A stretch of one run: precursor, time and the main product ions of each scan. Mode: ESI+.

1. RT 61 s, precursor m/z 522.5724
520.583/100.0
519.316/44.0
320.860/37.4
270.314/37.4
226.950/41.4

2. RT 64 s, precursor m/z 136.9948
136.998/9.1
116.005/66.6
115.973/8.0
109.015/7.7
107.996/8.0
106.999/100.0
99.011/9.5
97.995/86.5
94.074/8.2
89.977/7.7

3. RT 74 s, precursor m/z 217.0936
178.944/12.9
176.007/17.4
147.004/19.9
146.006/64.7
138.000/19.0
137.001/100.0
134.957/7.6
116.003/11.6
106.997/11.5
97.995/20.0

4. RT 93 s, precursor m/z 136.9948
134.947/10.0
127.009/7.5
125.012/5.6
116.006/52.0
107.995/11.3
106.999/100.0
106.024/5.6
105.980/6.5
98.989/5.4
97.994/88.4

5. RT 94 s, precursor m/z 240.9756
192.959/6.9
180.986/13.5
167.029/9.4
165.088/7.1
165.037/7.2
164.968/13.9
162.972/100.0
154.987/7.2
134.977/8.2
133.099/7.6

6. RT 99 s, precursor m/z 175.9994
156.960/9.2
146.007/20.0
138.000/9.5
137.000/53.5
116.004/45.8
108.996/15.5
107.998/22.7
107.000/49.6
101.003/12.9
97.993/100.0

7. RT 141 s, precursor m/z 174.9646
173.085/10.6
146.006/38.8
137.001/71.7
132.961/10.1
132.002/11.6
116.004/31.5
107.999/13.5
107.000/55.8
97.994/100.0
62.054/8.7

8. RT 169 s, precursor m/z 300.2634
298.203/38.3
298.181/37.8
263.734/51.1
240.983/62.3
239.240/40.4
232.127/36.7
220.934/46.3
162.975/63.3
155.032/36.7
140.144/100.0

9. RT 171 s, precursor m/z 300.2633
298.134/56.4
285.094/46.8
281.188/48.7
240.987/78.2
225.101/73.7
221.120/57.0
220.937/55.1
201.091/44.9
162.971/100.0
140.143/87.2

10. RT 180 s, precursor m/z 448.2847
446.186/86.2
412.288/76.8
403.175/65.5
397.152/57.8
347.143/70.7
324.113/57.8
321.133/72.4
317.136/59.5
247.090/86.2
193.113/100.0

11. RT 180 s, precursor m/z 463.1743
448.302/13.0
430.294/38.4
413.287/16.3
412.282/100.0
337.253/39.6
319.239/11.7
295.240/13.3
227.140/11.2
209.129/14.4
145.099/11.1

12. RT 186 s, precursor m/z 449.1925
447.195/100.0
446.187/17.8
433.222/25.1
431.200/15.0
403.171/16.3
389.197/19.1
317.132/32.2
305.137/19.5
205.083/16.5
191.108/16.7

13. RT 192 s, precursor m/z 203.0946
190.097/46.4
171.089/51.8
165.131/58.0
164.921/45.5
163.990/42.0
162.975/100.0
147.092/42.9
131.089/47.3
116.003/53.6
47.979/44.6

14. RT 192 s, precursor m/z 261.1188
259.220/8.8
259.134/8.8
225.149/14.4
197.121/8.3
182.125/15.0
181.122/100.0
179.102/11.4
164.113/9.6
163.111/7.1
145.099/10.0

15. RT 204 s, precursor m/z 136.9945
121.088/5.6
116.005/38.7
114.987/7.2
107.996/6.1
107.000/63.1
100.986/6.1
99.009/5.4
97.994/100.0
90.009/6.2
89.981/5.6

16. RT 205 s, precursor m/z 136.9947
123.990/8.8
117.000/12.5
116.005/59.7
111.915/7.9
108.000/7.7
107.973/13.1
106.999/100.0
98.999/9.1
97.994/93.6
92.006/6.8

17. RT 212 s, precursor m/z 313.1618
311.157/63.6
295.155/54.3
254.112/45.0
235.133/100.0
235.108/47.9
233.149/70.7
205.159/47.9
170.052/40.7
150.013/39.3
121.097/40.0

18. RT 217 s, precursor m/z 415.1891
413.269/22.5
413.195/100.0
371.183/18.3
353.173/20.1
231.094/16.2
189.171/16.8
189.083/16.8
187.115/16.5
161.059/23.7
150.066/16.5

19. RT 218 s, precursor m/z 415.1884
413.270/28.3
413.191/100.0
363.253/26.5
348.197/17.6
343.149/20.2
338.102/19.9
301.182/22.9
300.961/17.6
218.126/20.2
121.064/22.3

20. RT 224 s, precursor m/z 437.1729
435.287/20.9
435.231/100.0
419.233/17.9
369.195/20.5
361.167/41.7
349.158/23.8
294.218/18.2
285.335/19.9
280.117/19.9
226.968/18.5

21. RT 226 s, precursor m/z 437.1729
435.232/100.0
434.274/37.4
419.250/26.9
362.161/22.3
361.157/23.0
347.152/22.6
261.117/25.3
251.050/18.0
249.799/20.3
158.037/17.7

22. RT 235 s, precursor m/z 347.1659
345.210/17.3
345.166/100.0
303.193/12.7
265.072/11.2
249.130/11.4
245.122/11.2
169.124/11.2
159.952/14.3
153.092/21.9
133.068/34.2

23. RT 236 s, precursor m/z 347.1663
345.166/100.0
329.224/8.6
272.132/8.6
271.127/14.8
230.906/7.8
206.195/7.4
190.949/7.4
187.148/7.7
165.054/8.0
137.135/7.6

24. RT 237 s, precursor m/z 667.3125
594.111/9.6
381.856/11.0
353.214/9.4
349.208/10.6
347.184/36.4
346.880/10.4
346.174/14.5
345.167/100.0
331.156/10.4
287.156/11.2

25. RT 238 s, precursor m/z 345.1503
343.228/95.5
343.147/77.3
221.108/61.4
215.077/68.2
209.112/63.7
191.102/100.0
181.082/68.2
181.050/59.1
147.075/61.4
146.952/63.7

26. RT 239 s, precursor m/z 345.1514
343.192/100.0
343.127/52.2
327.123/74.3
218.067/49.6
211.018/54.0
181.122/54.0
150.094/94.7
150.065/54.0
148.043/52.2
112.012/54.9

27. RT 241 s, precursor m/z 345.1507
343.135/64.7
233.068/70.6
221.108/100.0
199.975/63.5
195.116/58.8
182.056/60.0
173.040/62.4
162.974/60.0
161.057/56.5
134.974/57.7

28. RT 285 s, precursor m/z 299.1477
257.246/100.0
240.992/52.5
232.112/46.7
219.141/41.8
217.034/49.2
191.146/62.3
189.129/41.8
186.084/45.9
162.975/95.9
67.909/49.2

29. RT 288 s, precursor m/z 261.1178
259.279/100.0
259.072/33.6
236.912/36.8
221.090/34.9
218.111/35.5
218.070/32.9
201.085/34.2
199.036/32.9
158.057/42.8
127.083/37.5

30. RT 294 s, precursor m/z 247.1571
245.104/92.7
205.156/89.1
202.168/84.3
177.095/100.0
170.996/67.5
167.063/65.1
161.132/84.3
151.114/66.3
130.071/72.3
117.071/85.5

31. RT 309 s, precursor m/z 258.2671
256.266/100.0
214.919/39.6
208.162/41.0
197.981/48.2
193.014/38.9
189.166/46.0
179.968/82.1
178.939/49.6
105.070/39.6
95.088/40.3

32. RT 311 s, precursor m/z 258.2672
255.834/66.6
179.965/100.0
151.043/63.2
149.017/65.5
134.958/63.2
133.111/59.8
109.099/63.2
103.012/66.6
93.067/58.6
78.900/59.8

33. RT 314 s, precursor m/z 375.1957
359.227/100.0
335.166/82.2
326.309/76.7
320.208/73.3
319.190/81.1
318.043/73.3
297.099/90.0
288.142/63.3
223.145/63.3
209.126/68.9

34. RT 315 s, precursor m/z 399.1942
355.176/100.0
345.905/62.3
319.045/71.7
313.992/58.8
303.123/61.2
278.115/65.9
267.131/88.2
214.094/60.0
177.090/57.6
107.088/56.4

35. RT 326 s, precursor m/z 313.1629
311.202/86.3
299.202/86.3
270.154/90.2
248.897/96.1
241.749/100.0
236.970/88.2
224.915/90.2
205.093/84.3
158.932/96.1
107.973/92.2

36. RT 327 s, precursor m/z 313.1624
311.161/100.0
293.286/54.1
276.054/57.1
243.134/57.1
235.129/57.1
233.107/55.1
232.970/65.3
220.874/53.1
165.143/53.1
104.018/59.2

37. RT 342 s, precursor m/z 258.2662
256.300/100.0
256.262/79.5
239.144/43.8
217.042/25.2
215.174/45.2
173.136/33.3
172.114/28.1
156.047/27.1
123.085/33.8
113.130/25.7

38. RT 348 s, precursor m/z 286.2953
284.298/100.0
246.117/38.7
141.046/43.6
135.117/37.9
132.896/43.6
127.887/41.1
123.118/39.5
122.107/40.3
101.060/39.5
97.990/50.8

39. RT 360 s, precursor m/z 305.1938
303.205/100.0
303.156/56.1
249.117/79.1
240.183/53.8
225.112/57.1
183.805/67.0
160.923/56.1
157.102/82.4
138.980/56.1
133.061/60.5

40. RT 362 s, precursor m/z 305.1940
303.192/84.4
303.053/50.5
289.173/47.7
280.867/50.5
226.833/49.5
221.093/55.0
215.161/52.3
197.025/57.8
178.044/47.7
133.064/100.0

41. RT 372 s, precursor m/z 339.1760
319.225/8.1
301.139/100.0
300.798/9.2
293.173/8.1
279.112/13.5
249.180/7.9
217.054/8.3
205.036/8.5
145.107/9.5
102.850/9.9

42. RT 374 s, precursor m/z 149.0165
135.143/44.1
135.105/74.2
133.959/43.0
132.004/41.9
122.038/39.8
121.028/100.0
117.098/62.4
107.046/47.3
105.960/49.4
101.038/43.0

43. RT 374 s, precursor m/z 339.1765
337.193/7.2
317.145/7.0
301.142/100.0
259.274/6.6
229.131/6.9
224.047/7.4
195.015/11.7
137.098/6.4
113.025/6.5
100.078/6.5

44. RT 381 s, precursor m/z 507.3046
505.241/47.0
421.220/100.0
399.216/51.0
313.177/48.0
312.808/46.0
276.150/50.0
246.854/56.0
189.066/53.0
143.060/53.0
127.043/46.0

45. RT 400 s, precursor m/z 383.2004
381.199/100.0
344.839/66.7
341.214/64.4
335.224/64.4
324.904/62.1
310.225/65.5
304.982/60.9
221.042/66.7
173.105/65.5
127.078/60.9

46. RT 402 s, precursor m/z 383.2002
381.323/36.2
381.282/100.0
381.272/58.7
381.258/46.0
381.215/31.5
297.195/45.1
295.154/26.8
255.148/50.6
177.103/26.4
165.126/27.2

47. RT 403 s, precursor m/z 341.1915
339.120/89.9
302.146/75.4
282.899/72.5
267.885/75.4
265.182/81.2
247.101/78.3
209.108/72.5
205.153/73.9
196.076/100.0
101.006/78.3

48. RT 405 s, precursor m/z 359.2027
357.200/17.5
357.140/12.0
341.208/19.5
313.175/100.0
312.173/10.4
288.923/28.6
272.173/19.4
231.133/12.5
209.115/10.6
158.967/13.5

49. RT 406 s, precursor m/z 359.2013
357.204/29.5
341.205/10.3
314.176/12.0
313.177/100.0
301.171/10.7
235.126/9.6
232.141/14.3
231.131/22.3
195.103/11.4
183.115/12.4

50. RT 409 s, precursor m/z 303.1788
301.218/100.0
301.142/62.4
300.324/24.3
283.209/31.8
225.172/21.6
205.164/29.8
191.142/63.2
173.129/33.7
137.095/36.1
118.947/22.7

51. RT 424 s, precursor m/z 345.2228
343.221/100.0
343.055/42.3
336.164/42.3
229.167/38.5
220.880/38.5
175.897/43.9
173.099/40.0
149.061/44.6
125.058/40.8
121.099/80.8

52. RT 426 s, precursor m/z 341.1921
298.098/64.6
296.204/100.0
278.221/73.4
261.225/69.7
181.127/70.9
155.049/69.7
147.125/68.4
145.104/65.8
123.114/69.7
105.064/74.7

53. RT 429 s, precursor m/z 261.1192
259.283/98.9
259.124/56.2
259.087/100.0
257.814/57.3
249.173/55.2
208.085/57.3
206.932/57.3
199.114/84.4
175.053/62.5
144.925/63.5

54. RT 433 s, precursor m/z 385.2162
383.220/25.4
367.221/14.3
340.199/14.1
339.191/56.7
315.193/18.5
299.194/17.9
298.189/100.0
297.180/12.5
257.150/49.8
177.088/12.5

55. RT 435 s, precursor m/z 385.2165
383.219/9.5
367.223/20.9
340.195/23.7
339.192/100.0
313.171/9.2
298.189/26.7
258.157/10.4
257.149/24.2
217.120/9.8
178.094/8.3

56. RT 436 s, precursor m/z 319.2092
317.354/26.5
317.207/100.0
287.085/21.0
285.213/20.2
255.172/21.8
251.059/20.2
167.092/18.1
155.086/19.3
139.862/18.1
105.064/18.9

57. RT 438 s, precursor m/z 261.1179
259.281/100.0
259.201/36.4
246.198/32.7
238.960/32.1
237.948/37.0
227.841/36.4
227.201/33.3
175.116/28.4
128.063/29.0
108.080/29.0

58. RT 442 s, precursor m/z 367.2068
365.145/79.3
306.123/91.4
299.157/93.1
287.321/94.8
261.078/96.6
253.116/88.0
159.120/84.5
154.997/81.0
134.106/75.9
121.103/100.0

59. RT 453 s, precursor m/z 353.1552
350.175/7.9
313.847/5.3
310.233/5.4
309.231/6.7
306.190/6.0
272.093/7.9
271.092/100.0
189.016/32.8
170.216/5.7
65.884/5.2

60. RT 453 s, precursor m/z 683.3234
355.287/12.5
355.172/9.3
354.168/8.9
353.172/100.0
343.236/8.9
319.224/9.5
271.092/14.3
271.054/9.0
189.017/8.1
171.003/15.2

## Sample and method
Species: Cyanobacteria
Instrument: maXis
Preparation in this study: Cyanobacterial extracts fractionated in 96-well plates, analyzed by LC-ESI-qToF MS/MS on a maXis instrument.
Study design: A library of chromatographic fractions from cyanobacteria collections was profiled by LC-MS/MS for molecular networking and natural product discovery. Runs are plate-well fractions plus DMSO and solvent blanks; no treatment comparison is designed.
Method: LC-ESI-qToF MS/MS, maXis
Data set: Cyanobacteria
